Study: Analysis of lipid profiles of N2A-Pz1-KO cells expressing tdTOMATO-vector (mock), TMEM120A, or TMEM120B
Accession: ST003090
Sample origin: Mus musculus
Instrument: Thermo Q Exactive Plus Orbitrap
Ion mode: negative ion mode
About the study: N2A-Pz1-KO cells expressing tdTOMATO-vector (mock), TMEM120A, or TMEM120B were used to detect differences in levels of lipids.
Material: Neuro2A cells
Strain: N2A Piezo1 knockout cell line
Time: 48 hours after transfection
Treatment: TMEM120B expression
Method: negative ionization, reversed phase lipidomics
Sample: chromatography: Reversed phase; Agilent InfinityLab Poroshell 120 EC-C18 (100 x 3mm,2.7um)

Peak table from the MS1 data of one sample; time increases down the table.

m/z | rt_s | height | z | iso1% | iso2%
424.4238 | 825 | 2.3e5 | - | - | -
267.1435 | 825 | 1.5e5 | - | - | -
292.0249 | 825 | 8.9e4 | - | - | -
215.1287 | 825 | 6.9e4 | - | - | -
267.1600 | 825 | 6.8e4 | - | - | -
698.2695 | 826 | 3.2e5 | 1 | 41 | -
282.2518 | 826 | 2.2e5 | - | - | -
961.1636 | 826 | 2.2e5 | 2 | 77 | -
257.2396 | 826 | 1.6e5 | - | - | -
421.4047 | 826 | 1.2e5 | - | - | -
341.1955 | 826 | 7.9e4 | - | - | -
753.5467 | 826 | 6.1e4 | - | - | -
241.2172 | 826 | 2.9e5 | - | - | -
581.3714 | 826 | 1.6e5 | 2 | 103 | -
738.2815 | 826 | 1.4e5 | - | - | -
315.2538 | 826 | 1.0e5 | - | - | -
389.2887 | 826 | 9.8e4 | - | - | -
313.1643 | 826 | 8.6e4 | - | - | -
990.2671 | 827 | 2.8e5 | - | - | -
819.0575 | 827 | 2.4e5 | 1 | 38 | -
536.4947 | 827 | 2.1e5 | - | - | -
770.5582 | 827 | 2.0e5 | - | - | -
803.6306 | 827 | 1.6e5 | - | - | -
961.0221 | 827 | 1.5e5 | 2 | 94 | -
269.2121 | 827 | 1.5e5 | - | - | -
624.5482 | 827 | 1.4e5 | - | - | -
799.5328 | 827 | 1.4e5 | - | - | -
759.5022 | 827 | 1.2e5 | - | - | -
777.5287 | 827 | 1.2e5 | - | - | -
256.2395 | 827 | 1.1e5 | - | - | -
327.1799 | 827 | 1.0e5 | - | - | -
270.2519 | 827 | 8.6e4 | - | - | -
227.2016 | 827 | 3.4e5 | - | - | -
279.2328 | 827 | 2.4e5 | - | - | -
277.1807 | 827 | 2.2e5 | - | - | -
974.1723 | 827 | 1.4e5 | - | - | -
293.1791 | 827 | 1.4e5 | - | - | -
297.2433 | 827 | 1.2e5 | - | - | -
271.2277 | 827 | 1.1e5 | - | - | -
233.1030 | 827 | 1.0e5 | - | - | -
675.4982 | 827 | 8.6e4 | - | - | -
234.9757 | 827 | 7.6e4 | - | - | -
662.5594 | 828 | 1.4e5 | - | - | -
524.0236 | 828 | 1.2e5 | - | - | -
253.1445 | 828 | 8.8e4 | - | - | -
880.6319 | 828 | 1.3e5 | - | - | -
207.0120 | 828 | 9.9e4 | - | - | -
298.1561 | 829 | 1.5e5 | - | - | -
798.3037 | 829 | 1.5e5 | - | - | -
712.5299 | 829 | 1.5e5 | - | - | -
991.2706 | 829 | 1.3e5 | - | - | -
857.6126 | 829 | 1.3e5 | - | - | -
368.3611 | 829 | 1.0e5 | - | - | -
837.5517 | 829 | 1.0e5 | - | - | -
824.2937 | 829 | 9.1e4 | - | - | -
905.6703 | 829 | 2.1e5 | - | - | -
907.6280 | 829 | 2.0e5 | - | - | -
746.5509 | 829 | 1.6e5 | - | - | -
473.2822 | 829 | 7.9e4 | - | - | -
816.6142 | 830 | 3.1e5 | 1 | 59 | -
847.5858 | 830 | 2.4e5 | - | - | -
310.2750 | 830 | 2.3e5 | - | - | -
879.6342 | 830 | 1.6e5 | - | - | -
313.1643 | 830 | 1.4e5 | - | - | -
960.3531 | 830 | 1.2e5 | - | - | -
678.2631 | 830 | 9.0e4 | - | - | -
758.2907 | 830 | 1.6e5 | - | - | -
822.5693 | 830 | 1.6e5 | - | - | -
380.3612 | 830 | 1.4e5 | - | - | -
792.6048 | 830 | 1.3e5 | - | - | -
765.5864 | 830 | 1.3e5 | - | - | -
664.5745 | 830 | 1.3e5 | - | - | -
974.0308 | 830 | 1.1e5 | - | - | -
699.4977 | 830 | 9.2e4 | - | - | -
919.6294 | 831 | 2.5e5 | - | - | -
872.5455 | 831 | 1.9e5 | - | - | -
830.6185 | 831 | 1.6e5 | - | - | -
771.5763 | 831 | 1.5e5 | - | - | -
753.5554 | 831 | 1.5e5 | - | - | -
636.4241 | 831 | 7.5e4 | - | - | -
729.5446 | 831 | 1.6e5 | - | - | -
775.5693 | 831 | 1.0e5 | - | - | -
771.5578 | 831 | 8.7e4 | - | - | -
232.9753 | 831 | 7.9e4 | - | - | -
798.5284 | 832 | 2.6e5 | - | - | -
860.6033 | 832 | 2.6e5 | - | - | -
848.5887 | 832 | 1.7e5 | - | - | -
204.9403 | 832 | 7.3e4 | - | - | -
834.6147 | 832 | 3.0e5 | - | - | -
856.6100 | 832 | 2.9e5 | - | - | -
840.6160 | 832 | 1.6e5 | - | - | -
598.4968 | 832 | 1.1e5 | - | - | -
754.5561 | 832 | 1.0e5 | - | - | -
288.9950 | 832 | 9.2e4 | - | - | -
473.3996 | 833 | 1.5e5 | - | - | -
211.0975 | 833 | 1.2e5 | - | - | -
239.1289 | 833 | 1.0e5 | - | - | -
343.2851 | 833 | 7.2e4 | - | - | -
227.0925 | 833 | 5.8e4 | - | - | -
846.3431 | 833 | 2.0e5 | - | - | -
